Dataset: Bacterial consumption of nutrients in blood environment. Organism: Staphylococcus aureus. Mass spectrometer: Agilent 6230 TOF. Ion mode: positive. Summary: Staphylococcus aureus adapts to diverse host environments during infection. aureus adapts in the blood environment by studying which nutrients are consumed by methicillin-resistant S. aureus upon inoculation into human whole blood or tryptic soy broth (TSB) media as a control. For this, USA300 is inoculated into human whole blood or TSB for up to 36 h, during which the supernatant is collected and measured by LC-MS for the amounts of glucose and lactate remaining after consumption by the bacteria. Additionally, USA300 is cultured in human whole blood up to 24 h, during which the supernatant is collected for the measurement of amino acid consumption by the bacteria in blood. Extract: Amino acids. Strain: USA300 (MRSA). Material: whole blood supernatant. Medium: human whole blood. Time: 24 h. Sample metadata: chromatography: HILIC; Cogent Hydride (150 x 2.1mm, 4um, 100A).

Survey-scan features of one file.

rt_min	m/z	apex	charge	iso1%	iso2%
0.29	148.127	4.7e4	-	-	-
0.89	133.119	6.9e4	-	-	-
0.91	133.087	1.4e5	-	-	-
0.91	162.146	4.5e4	-	-	-
0.91	604.451	4.1e4	-	-	-
0.93	546.341	7.7e4	-	-	-
0.93	547.356	5.4e4	-	-	-
0.94	696.347	5.1e4	-	-	-
0.96	520.439	6.3e5	-	-	-
0.96	595.496	3.8e5	1	40	-
0.96	575.467	1.8e5	1	39	-
0.96	269.104	1.2e5	1	18	-
0.96	592.480	8.1e4	-	-	-
0.96	297.064	7.1e4	-	-	-
0.96	315.258	6.6e4	1	22	-
0.96	447.349	5.5e4	-	-	-
0.96	547.430	4.8e4	-	-	-
0.96	611.494	4.8e4	-	-	-
0.96	261.149	4.6e4	-	-	-
0.96	637.314	4.2e4	-	-	-
0.98	391.290	2.3e7	1	33	-
0.98	521.434	4.4e5	1	29	28
0.98	299.262	3.1e5	1	21	-
0.98	577.484	2.7e5	1	39	-
0.98	317.272	2.6e5	1	21	-
0.98	593.481	2.3e5	1	41	-
0.98	597.505	2.1e5	1	36	-
0.98	469.392	2.0e5	1	36	-
0.98	579.496	1.5e5	1	40	-
0.98	539.433	1.4e5	1	40	55
0.98	519.404	1.4e5	-	-	-
0.98	281.251	1.3e5	-	-	-
0.98	537.417	1.3e5	1	36	-
0.98	612.520	1.2e5	-	-	-
0.98	467.376	1.0e5	1	39	-
0.98	614.530	9.6e4	-	-	-
0.98	559.471	9.0e4	-	-	-
0.98	465.366	8.6e4	-	-	-
0.98	610.504	7.2e4	-	-	-
0.98	573.449	7.2e4	1	41	-
0.98	561.479	7.0e4	-	-	-
0.98	558.469	6.6e4	-	-	-
0.98	536.412	6.4e4	-	-	-
0.98	495.404	6.4e4	-	-	-
0.98	557.450	5.7e4	-	-	-
0.98	515.402	5.3e4	-	-	-
0.98	451.372	4.9e4	-	-	-
0.98	482.387	4.6e4	-	-	-
0.98	567.460	4.5e4	-	-	-
0.98	484.397	4.1e4	-	-	-
0.99	414.275	2.0e5	-	-	-
0.99	725.339	1.0e5	1	46	-
0.99	380.205	5.0e4	-	-	-
0.99	459.345	4.2e4	-	-	-
1.01	279.163	4.5e6	1	18	2
1.01	331.196	2.2e6	1	22	4
1.01	269.230	1.0e6	1	22	4
1.01	363.177	7.6e5	1	22	-
1.01	303.236	5.0e5	1	23	-
1.01	149.024	4.2e5	1	8	-
1.01	421.220	2.8e5	1	37	-
1.01	167.036	2.1e5	1	10	-
1.01	283.269	1.5e5	-	-	-
1.01	251.050	1.5e5	1	14	-
1.01	341.307	1.0e5	-	-	-
1.01	423.233	1.0e5	1	26	-
1.01	309.093	9.5e4	-	-	-
1.01	337.210	8.4e4	-	-	-
1.01	429.373	7.4e4	-	-	-
1.01	305.250	7.3e4	1	29	-
1.01	411.207	6.8e4	-	-	-
1.01	461.340	5.8e4	-	-	-
1.01	321.241	4.6e4	-	-	-
1.01	430.380	4.2e4	-	-	-
1.01	504.342	4.0e4	-	-	-
1.03	295.231	5.6e4	-	-	-
1.03	319.239	4.9e4	-	-	-
1.03	475.337	4.0e4	-	-	-
1.04	393.294	1.4e6	-	-	-
1.04	617.478	3.8e5	1	40	-
1.04	563.432	2.6e5	1	35	21
1.04	535.402	1.6e5	-	-	-
1.04	591.464	1.6e5	-	-	-
1.04	561.417	1.5e5	-	-	-
1.04	615.468	1.5e5	1	44	-
1.04	489.358	1.1e5	1	33	-
1.04	491.373	1.1e5	-	-	-
1.04	633.461	1.0e5	1	42	-
1.04	700.508	9.4e4	1	46	-
1.04	487.358	9.4e4	1	34	-
1.04	517.388	9.4e4	-	-	-
1.04	297.248	9.3e4	-	-	-
1.04	449.361	8.4e4	1	38	-
1.04	589.449	8.1e4	1	45	-
1.04	559.400	7.4e4	-	-	-
1.04	354.339	7.4e4	-	-	-
1.04	531.379	6.8e4	-	-	-
1.04	509.389	6.6e4	-	-	-
1.04	463.349	6.3e4	1	40	-
1.04	557.385	6.1e4	-	-	-
